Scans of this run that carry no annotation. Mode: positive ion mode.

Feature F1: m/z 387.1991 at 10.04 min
| m/z | rel. int. |
|---|---|
| 268.1709 | 5 |
| 326.2600 | 7 |
| 339.2520 | 5 |
| 339.3266 | 8 |
| 341.1824 | 13 |
| 371.2256 | 4 |
| 385.2527 | 49 |
| 387.1974 | 100 |

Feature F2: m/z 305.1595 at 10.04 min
| m/z | rel. int. |
|---|---|
| 113.0577 | 9 |
| 248.1650 | 12 |
| 303.1047 | 8 |
| 303.1401 | 9 |
| 305.1578 | 100 |

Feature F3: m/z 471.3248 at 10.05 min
| m/z | rel. int. |
|---|---|
| 129.0966 | 3 |
| 158.0856 | 3 |
| 171.1359 | 4 |
| 177.1048 | 3 |
| 227.2032 | 2 |
| 301.7035 | 4 |
| 356.9952 | 4 |
| 368.3730 | 3 |
| 399.0697 | 3 |
| 415.1875 | 3 |
| 421.2891 | 3 |
| 423.3025 | 3 |
| 430.4015 | 2 |
| 430.8081 | 2 |
| 468.4525 | 4 |
| 468.5422 | 3 |
| 469.2104 | 3 |
| 471.3274 | 100 |

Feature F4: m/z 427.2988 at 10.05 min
| m/z | rel. int. |
|---|---|
| 90.9800 | 5 |
| 141.1216 | 7 |
| 149.0952 | 6 |
| 158.1551 | 9 |
| 161.1392 | 4 |
| 175.1305 | 6 |
| 188.7976 | 8 |
| 200.2083 | 5 |
| 201.1257 | 6 |
| 258.9639 | 6 |
| 336.3268 | 7 |
| 381.3095 | 5 |
| 385.2357 | 6 |
| 405.2555 | 5 |
| 424.3975 | 5 |
| 424.4528 | 53 |
| 425.2151 | 4 |
| 425.3237 | 4 |
| 425.4105 | 4 |
| 425.4542 | 72 |
| 427.3027 | 100 |

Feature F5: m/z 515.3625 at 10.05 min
| m/z | rel. int. |
|---|---|
| 137.0562 | 4 |
| 150.0951 | 5 |
| 158.0751 | 4 |
| 161.0605 | 4 |
| 171.1289 | 5 |
| 199.1707 | 3 |
| 256.2635 | 4 |
| 273.1168 | 5 |
| 283.2878 | 5 |
| 301.1566 | 4 |
| 311.2872 | 3 |
| 428.2680 | 4 |
| 446.2866 | 4 |
| 457.3287 | 3 |
| 469.3175 | 5 |
| 506.1707 | 4 |
| 512.2657 | 3 |
| 512.5057 | 8 |
| 512.9794 | 3 |
| 513.3371 | 4 |
| 513.3765 | 4 |
| 515.3571 | 100 |

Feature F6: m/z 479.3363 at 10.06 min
| m/z | rel. int. |
|---|---|
| 98.9682 | 29 |
| 98.9830 | 100 |
| 116.9938 | 11 |
| 117.0717 | 15 |
| 142.9512 | 15 |
| 147.1215 | 19 |
| 149.1329 | 16 |
| 251.0731 | 11 |
| 267.1731 | 24 |
| 268.1732 | 14 |
| 269.1870 | 14 |
| 283.2624 | 14 |
| 311.1331 | 15 |
| 334.9565 | 11 |
| 340.1855 | 15 |
| 371.2255 | 11 |
| 403.2291 | 13 |
| 431.0030 | 12 |
| 435.3645 | 10 |
| 438.9778 | 18 |
| 477.4059 | 19 |

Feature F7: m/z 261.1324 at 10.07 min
| m/z | rel. int. |
|---|---|
| 119.0887 | 5 |
| 218.0872 | 7 |
| 219.0941 | 6 |
| 245.2246 | 8 |
| 261.1300 | 100 |

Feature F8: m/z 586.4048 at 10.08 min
| m/z | rel. int. |
|---|---|
| 80.9496 | 8 |
| 201.1667 | 10 |
| 215.1791 | 10 |
| 221.1620 | 8 |
| 227.1963 | 7 |
| 233.1737 | 9 |
| 235.1577 | 8 |
| 239.2451 | 9 |
| 266.2582 | 7 |
| 283.2591 | 13 |
| 286.1288 | 9 |
| 304.2721 | 7 |
| 307.2692 | 8 |
| 425.2100 | 8 |
| 561.3723 | 7 |
| 565.3960 | 10 |
| 583.2899 | 11 |
| 583.3679 | 10 |
| 583.4590 | 20 |
| 583.8796 | 15 |
| 584.4153 | 15 |
| 586.4002 | 100 |

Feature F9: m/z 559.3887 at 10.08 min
| m/z | rel. int. |
|---|---|
| 105.0716 | 6 |
| 124.0845 | 16 |
| 140.0483 | 5 |
| 171.1349 | 9 |
| 204.1338 | 6 |
| 213.0855 | 5 |
| 218.0854 | 6 |
| 219.1383 | 9 |
| 280.2105 | 6 |
| 287.1822 | 6 |
| 305.2884 | 6 |
| 443.5281 | 7 |
| 457.3074 | 5 |
| 458.2780 | 11 |
| 473.2738 | 5 |
| 515.3312 | 5 |
| 538.4091 | 6 |
| 543.4141 | 5 |
| 556.4052 | 7 |
| 556.5665 | 7 |
| 557.3729 | 15 |
| 559.3813 | 100 |

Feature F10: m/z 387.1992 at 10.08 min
| m/z | rel. int. |
|---|---|
| 121.1028 | 4 |
| 179.1807 | 4 |
| 210.0129 | 2 |
| 283.1578 | 3 |
| 322.3145 | 3 |
| 331.1379 | 3 |
| 341.1959 | 8 |
| 346.9274 | 3 |
| 346.9937 | 4 |
| 385.1737 | 2 |
| 385.2558 | 20 |
| 385.2929 | 10 |
| 387.2001 | 100 |

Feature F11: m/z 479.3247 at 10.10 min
| m/z | rel. int. |
|---|---|
| 80.9404 | 7 |
| 98.9856 | 29 |
| 116.9946 | 16 |
| 142.9503 | 4 |
| 153.0545 | 6 |
| 248.1246 | 7 |
| 257.0963 | 4 |
| 267.1704 | 10 |
| 269.1758 | 7 |
| 311.1384 | 19 |
| 353.1664 | 4 |
| 411.1620 | 8 |
| 432.3584 | 6 |
| 433.2534 | 4 |
| 435.3597 | 11 |
| 436.3694 | 6 |
| 443.1924 | 8 |
| 462.1349 | 7 |
| 477.2985 | 12 |
| 477.4415 | 5 |
| 477.7683 | 6 |
| 479.3255 | 100 |

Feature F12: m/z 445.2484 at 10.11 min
| m/z | rel. int. |
|---|---|
| 119.0851 | 11 |
| 133.0907 | 17 |
| 195.1512 | 14 |
| 217.0696 | 14 |
| 225.1402 | 10 |
| 243.0531 | 8 |
| 244.9397 | 18 |
| 309.2021 | 8 |
| 341.1883 | 23 |
| 360.0305 | 14 |
| 384.9602 | 9 |
| 399.2344 | 31 |
| 401.2497 | 13 |
| 417.2346 | 16 |
| 442.2401 | 18 |
| 443.1520 | 11 |
| 443.2953 | 71 |
| 443.3282 | 100 |

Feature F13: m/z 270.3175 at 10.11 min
| m/z | rel. int. |
|---|---|
| 102.0910 | 6 |
| 143.0876 | 7 |
| 229.1559 | 6 |
| 231.1008 | 6 |
| 270.3154 | 100 |

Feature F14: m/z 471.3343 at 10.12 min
| m/z | rel. int. |
|---|---|
| 89.0617 | 4 |
| 98.9837 | 3 |
| 116.9947 | 5 |
| 139.1137 | 5 |
| 140.0710 | 3 |
| 211.0684 | 3 |
| 211.1065 | 3 |
| 227.1949 | 3 |
| 265.2534 | 3 |
| 272.1276 | 3 |
| 293.2610 | 3 |
| 334.9103 | 3 |
| 348.2298 | 3 |
| 361.9255 | 2 |
| 394.0409 | 3 |
| 401.0130 | 2 |
| 424.3293 | 4 |
| 425.0388 | 3 |
| 468.4236 | 2 |
| 468.4763 | 3 |
| 469.3231 | 5 |
| 471.3289 | 100 |

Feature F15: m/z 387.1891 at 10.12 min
| m/z | rel. int. |
|---|---|
| 147.1098 | 21 |
| 205.1535 | 23 |
| 209.2285 | 33 |
| 222.9687 | 16 |
| 265.1656 | 14 |
| 266.0355 | 18 |
| 281.0384 | 21 |
| 283.1530 | 44 |
| 299.0518 | 28 |
| 305.1699 | 17 |
| 317.2070 | 17 |
| 341.1920 | 57 |
| 342.1921 | 26 |
| 385.2591 | 100 |
| 385.2878 | 58 |

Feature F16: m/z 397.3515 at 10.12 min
| m/z | rel. int. |
|---|---|
| 187.1208 | 36 |
| 200.1272 | 6 |
| 311.0691 | 6 |
| 361.0369 | 6 |
| 370.3217 | 7 |
| 394.9970 | 4 |
| 395.2171 | 10 |
| 397.3564 | 100 |

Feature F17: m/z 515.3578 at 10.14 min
| m/z | rel. int. |
|---|---|
| 82.9468 | 3 |
| 84.0413 | 3 |
| 132.9917 | 4 |
| 133.0840 | 9 |
| 176.0429 | 3 |
| 230.2241 | 3 |
| 256.2655 | 3 |
| 262.0361 | 4 |
| 265.1609 | 3 |
| 268.8826 | 4 |
| 331.1771 | 3 |
| 344.9974 | 3 |
| 383.8123 | 3 |
| 403.1900 | 5 |
| 432.3537 | 4 |
| 457.3425 | 6 |
| 467.3544 | 3 |
| 495.4629 | 3 |
| 499.1506 | 3 |
| 512.3675 | 5 |
| 513.4100 | 6 |
| 515.3548 | 100 |

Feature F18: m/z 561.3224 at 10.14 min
| m/z | rel. int. |
|---|---|
| 79.0550 | 4 |
| 89.0588 | 4 |
| 124.0872 | 7 |
| 127.0595 | 3 |
| 195.0575 | 4 |
| 200.2060 | 4 |
| 262.2656 | 4 |
| 264.2650 | 21 |
| 265.2154 | 4 |
| 282.2787 | 12 |
| 283.2781 | 4 |
| 310.3057 | 6 |
| 329.2367 | 3 |
| 479.3248 | 4 |
| 507.3896 | 3 |
| 515.3090 | 8 |
| 519.1920 | 4 |
| 530.7016 | 4 |
| 546.5189 | 4 |
| 559.3793 | 87 |
| 559.5188 | 19 |
| 561.3250 | 100 |

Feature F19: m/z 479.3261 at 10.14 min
| m/z | rel. int. |
|---|---|
| 98.9840 | 55 |
| 116.9950 | 8 |
| 124.9400 | 9 |
| 225.1344 | 6 |
| 235.1460 | 5 |
| 265.1880 | 5 |
| 268.1757 | 13 |
| 284.2635 | 8 |
| 299.1960 | 6 |
| 311.1102 | 6 |
| 313.2186 | 9 |
| 360.2261 | 5 |
| 385.2652 | 8 |
| 411.1212 | 5 |
| 436.3561 | 7 |
| 437.1812 | 7 |
| 437.3574 | 7 |
| 474.0671 | 5 |
| 476.4333 | 6 |
| 477.0326 | 5 |
| 477.2930 | 4 |
| 479.3194 | 100 |

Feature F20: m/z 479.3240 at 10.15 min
| m/z | rel. int. |
|---|---|
| 87.0386 | 5 |
| 95.0149 | 6 |
| 98.9839 | 58 |
| 116.9953 | 6 |
| 124.9376 | 8 |
| 220.9143 | 15 |
| 313.2692 | 8 |
| 377.3889 | 6 |
| 421.1947 | 11 |
| 435.3594 | 7 |
| 476.2976 | 13 |
| 477.3046 | 17 |
| 477.4507 | 5 |
| 479.3255 | 100 |

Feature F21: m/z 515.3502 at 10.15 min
| m/z | rel. int. |
|---|---|
| 113.1307 | 4 |
| 167.0970 | 5 |
| 173.0669 | 5 |
| 173.0954 | 3 |
| 198.0162 | 3 |
| 228.2883 | 4 |
| 256.2606 | 3 |
| 267.2573 | 4 |
| 284.2640 | 3 |
| 287.1034 | 4 |
| 311.1447 | 3 |
| 314.0399 | 6 |
| 334.1516 | 5 |
| 335.2205 | 3 |
| 411.2758 | 4 |
| 411.3735 | 3 |
| 512.3617 | 4 |
| 512.5016 | 5 |
| 513.3264 | 4 |
| 513.3756 | 6 |
| 513.6711 | 4 |
| 515.3528 | 100 |

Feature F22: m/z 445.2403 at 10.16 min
| m/z | rel. int. |
|---|---|
| 129.0749 | 5 |
| 279.1507 | 4 |
| 335.1171 | 4 |
| 341.2002 | 6 |
| 342.2096 | 3 |
| 354.2267 | 4 |
| 371.1997 | 4 |
| 387.1863 | 3 |
| 389.2414 | 4 |
| 399.2012 | 5 |
| 399.2429 | 13 |
| 400.2431 | 7 |
| 440.3687 | 4 |
| 443.2176 | 4 |
| 443.3042 | 5 |
| 443.3347 | 12 |
| 445.2416 | 100 |

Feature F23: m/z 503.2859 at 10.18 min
| m/z | rel. int. |
|---|---|
| 166.0955 | 6 |
| 184.8894 | 7 |
| 295.1769 | 6 |
| 296.1889 | 6 |
| 330.2052 | 5 |
| 359.2074 | 6 |
| 399.2387 | 7 |
| 401.2399 | 8 |
| 416.3980 | 9 |
| 436.2745 | 9 |
| 439.8616 | 5 |
| 458.2761 | 15 |
| 475.2651 | 6 |
| 485.3950 | 6 |
| 500.3784 | 8 |
| 500.4877 | 6 |
| 501.2903 | 9 |
| 501.3341 | 11 |
| 501.3819 | 11 |
| 503.2877 | 100 |

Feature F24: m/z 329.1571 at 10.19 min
| m/z | rel. int. |
|---|---|
| 79.0549 | 12 |
| 97.1015 | 9 |
| 177.1194 | 9 |
| 202.1186 | 8 |
| 218.0063 | 6 |
| 230.1364 | 6 |
| 231.1221 | 9 |
| 283.1114 | 7 |
| 283.1579 | 16 |
| 327.2503 | 6 |
| 329.1568 | 100 |

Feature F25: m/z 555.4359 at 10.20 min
| m/z | rel. int. |
|---|---|
| 87.0455 | 4 |
| 98.9878 | 4 |
| 109.0291 | 5 |
| 145.0786 | 4 |
| 154.9578 | 4 |
| 175.1015 | 5 |
| 206.1422 | 4 |
| 217.1239 | 3 |
| 273.1808 | 22 |
| 287.0103 | 4 |
| 319.2025 | 3 |
| 327.2265 | 32 |
| 327.3828 | 4 |
| 328.2415 | 11 |
| 361.2935 | 4 |
| 510.4006 | 4 |
| 530.8476 | 4 |
| 552.3440 | 4 |
| 553.2646 | 5 |
| 553.2914 | 6 |
| 553.3665 | 8 |
| 555.4392 | 100 |

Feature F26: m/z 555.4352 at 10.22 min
| m/z | rel. int. |
|---|---|
| 87.0423 | 4 |
| 89.0597 | 3 |
| 117.0894 | 2 |
| 121.1022 | 3 |
| 183.2025 | 2 |
| 202.1567 | 2 |
| 223.9552 | 2 |
| 268.3093 | 4 |
| 273.1795 | 30 |
| 273.2212 | 3 |
| 274.1866 | 6 |
| 322.8280 | 3 |
| 327.2270 | 36 |
| 328.2333 | 10 |
| 443.0141 | 3 |
| 514.4055 | 2 |
| 526.5060 | 2 |
| 552.4758 | 2 |
| 553.3603 | 5 |
| 553.4864 | 3 |
| 553.8485 | 5 |
| 555.4332 | 100 |

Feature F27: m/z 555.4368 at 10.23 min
| m/z | rel. int. |
|---|---|
| 87.0485 | 3 |
| 105.0707 | 2 |
| 261.1636 | 2 |
| 273.1781 | 37 |
| 274.1103 | 3 |
| 274.1831 | 3 |
| 301.2100 | 3 |
| 311.2899 | 2 |
| 312.1741 | 3 |
| 313.1793 | 2 |
| 327.2260 | 66 |
| 328.0071 | 3 |
| 328.1675 | 2 |
| 328.2320 | 10 |
| 329.2339 | 3 |
| 420.7428 | 4 |
| 473.2785 | 4 |
| 537.4689 | 2 |
| 545.4737 | 2 |
| 553.3571 | 4 |
| 553.4660 | 3 |
| 555.4367 | 100 |

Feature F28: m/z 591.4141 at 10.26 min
| m/z | rel. int. |
|---|---|
| 80.9496 | 8 |
| 139.0705 | 7 |
| 143.1422 | 7 |
| 221.0319 | 7 |
| 273.1801 | 13 |
| 283.2672 | 6 |
| 310.3113 | 6 |
| 310.3415 | 7 |
| 327.2265 | 10 |
| 328.2216 | 11 |
| 341.1561 | 7 |
| 509.2677 | 5 |
| 533.3162 | 5 |
| 533.4518 | 21 |
| 555.3811 | 7 |
| 555.4343 | 100 |
| 556.4347 | 29 |
| 557.4387 | 15 |
| 588.3893 | 9 |
| 588.5367 | 7 |
| 588.8860 | 6 |
| 589.3848 | 32 |

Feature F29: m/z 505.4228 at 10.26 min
| m/z | rel. int. |
|---|---|
| 133.0899 | 5 |
| 140.0415 | 3 |
| 183.0628 | 2 |
| 241.1987 | 2 |
| 247.2359 | 2 |
| 299.1478 | 2 |
| 332.3011 | 2 |
| 333.2687 | 4 |
| 365.1351 | 3 |
| 399.2396 | 6 |
| 400.2386 | 3 |
| 457.2750 | 11 |
| 458.2544 | 3 |
| 459.2907 | 2 |
| 467.3337 | 2 |
| 502.3742 | 5 |
| 503.2802 | 100 |
| 503.4534 | 3 |
| 503.8578 | 4 |
| 503.8959 | 3 |
| 505.4228 | 29 |

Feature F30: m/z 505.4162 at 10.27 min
| m/z | rel. int. |
|---|---|
| 118.0891 | 4 |
| 133.0849 | 5 |
| 205.1976 | 6 |
| 227.0889 | 4 |
| 389.1612 | 5 |
| 457.2690 | 26 |
| 458.2743 | 6 |
| 459.2870 | 3 |
| 502.2306 | 4 |
| 502.3189 | 5 |
| 502.9516 | 3 |
| 503.1545 | 4 |
| 503.2133 | 3 |
| 503.2796 | 100 |
| 503.3394 | 13 |
| 503.9057 | 5 |
| 505.4200 | 21 |

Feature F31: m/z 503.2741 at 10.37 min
| m/z | rel. int. |
|---|---|
| 137.1326 | 37 |
| 190.1157 | 21 |
| 204.0949 | 26 |
| 241.0993 | 57 |
| 323.2343 | 24 |
| 399.2451 | 22 |
| 437.1907 | 26 |
| 457.2774 | 59 |
| 501.3451 | 100 |
| 501.3940 | 93 |

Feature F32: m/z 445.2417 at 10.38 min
| m/z | rel. int. |
|---|---|
| 232.2206 | 4 |
| 243.1127 | 5 |
| 323.2491 | 6 |
| 341.2047 | 5 |
| 355.9562 | 5 |
| 356.2926 | 5 |
| 359.1769 | 4 |
| 399.2315 | 14 |
| 443.2935 | 30 |
| 443.3300 | 21 |
| 443.3864 | 3 |
| 445.2383 | 100 |

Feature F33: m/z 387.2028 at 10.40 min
| m/z | rel. int. |
|---|---|
| 217.0451 | 3 |
| 283.1523 | 6 |
| 385.1630 | 4 |
| 385.2546 | 29 |
| 385.3426 | 4 |
| 385.3871 | 5 |
| 387.1984 | 100 |

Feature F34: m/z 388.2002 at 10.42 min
| m/z | rel. int. |
|---|---|
| 151.1488 | 35 |
| 161.1014 | 37 |
| 288.1426 | 30 |
| 328.1945 | 19 |
| 341.1923 | 52 |
| 342.1856 | 36 |
| 371.2234 | 46 |
| 382.2755 | 26 |
| 388.2057 | 100 |

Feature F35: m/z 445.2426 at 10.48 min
| m/z | rel. int. |
|---|---|
| 180.1253 | 5 |
| 273.1707 | 3 |
| 332.2978 | 4 |
| 387.2227 | 5 |
| 399.2194 | 4 |
| 440.2515 | 5 |
| 442.3399 | 5 |
| 443.2990 | 39 |
| 443.3792 | 5 |
| 443.4372 | 7 |
| 445.2401 | 100 |

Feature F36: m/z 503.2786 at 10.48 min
| m/z | rel. int. |
|---|---|
| 267.9992 | 5 |
| 293.1286 | 8 |
| 319.0067 | 4 |
| 356.3232 | 3 |
| 437.1972 | 4 |
| 457.2672 | 9 |
| 458.2753 | 5 |
| 459.2759 | 11 |
| 463.2069 | 4 |
| 500.3761 | 6 |
| 501.2898 | 7 |
| 501.3337 | 8 |
| 501.3763 | 20 |
| 503.2835 | 100 |

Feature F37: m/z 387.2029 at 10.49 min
| m/z | rel. int. |
|---|---|
| 232.0204 | 4 |
| 283.1573 | 5 |
| 318.9902 | 3 |
| 341.1880 | 15 |
| 369.1479 | 3 |
| 371.2362 | 3 |
| 385.2561 | 36 |
| 385.2868 | 23 |
| 385.3382 | 4 |
| 387.1994 | 100 |

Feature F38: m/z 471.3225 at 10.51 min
| m/z | rel. int. |
|---|---|
| 188.0491 | 3 |
| 220.9008 | 3 |
| 303.1260 | 3 |
| 368.9613 | 2 |
| 398.3080 | 3 |
| 413.1799 | 3 |
| 425.2819 | 2 |
| 426.3257 | 3 |
| 427.4775 | 4 |
| 452.9136 | 2 |
| 453.3156 | 2 |
| 468.3177 | 3 |
| 469.3071 | 4 |
| 469.3638 | 3 |
| 471.3288 | 100 |

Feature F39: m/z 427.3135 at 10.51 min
| m/z | rel. int. |
|---|---|
| 90.9752 | 64 |
| 174.1357 | 55 |
| 394.2219 | 39 |
| 424.3011 | 48 |
| 425.2052 | 100 |

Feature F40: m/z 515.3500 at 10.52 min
| m/z | rel. int. |
|---|---|
| 171.1368 | 55 |
| 175.1455 | 57 |
| 197.0730 | 64 |
| 221.0714 | 60 |
| 256.2658 | 60 |
| 357.3617 | 50 |
| 375.0388 | 48 |
| 397.2860 | 57 |
| 419.1885 | 48 |
| 449.2607 | 86 |
| 468.3383 | 45 |
| 470.3293 | 52 |
| 482.2908 | 100 |
| 489.8076 | 55 |
| 493.8499 | 79 |
| 496.0592 | 71 |
| 496.4295 | 55 |
| 511.5373 | 55 |
| 512.3360 | 76 |
| 512.4425 | 81 |
| 513.3375 | 67 |
| 513.4094 | 57 |

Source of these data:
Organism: Homo sapiens
Acquired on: maXis impact HD
Preparation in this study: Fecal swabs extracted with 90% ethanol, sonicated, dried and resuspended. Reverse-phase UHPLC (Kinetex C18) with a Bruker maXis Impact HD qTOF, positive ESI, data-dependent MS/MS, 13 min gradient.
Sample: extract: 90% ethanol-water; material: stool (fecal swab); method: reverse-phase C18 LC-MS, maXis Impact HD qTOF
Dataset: American Gut Phase 1 - Metabolomics
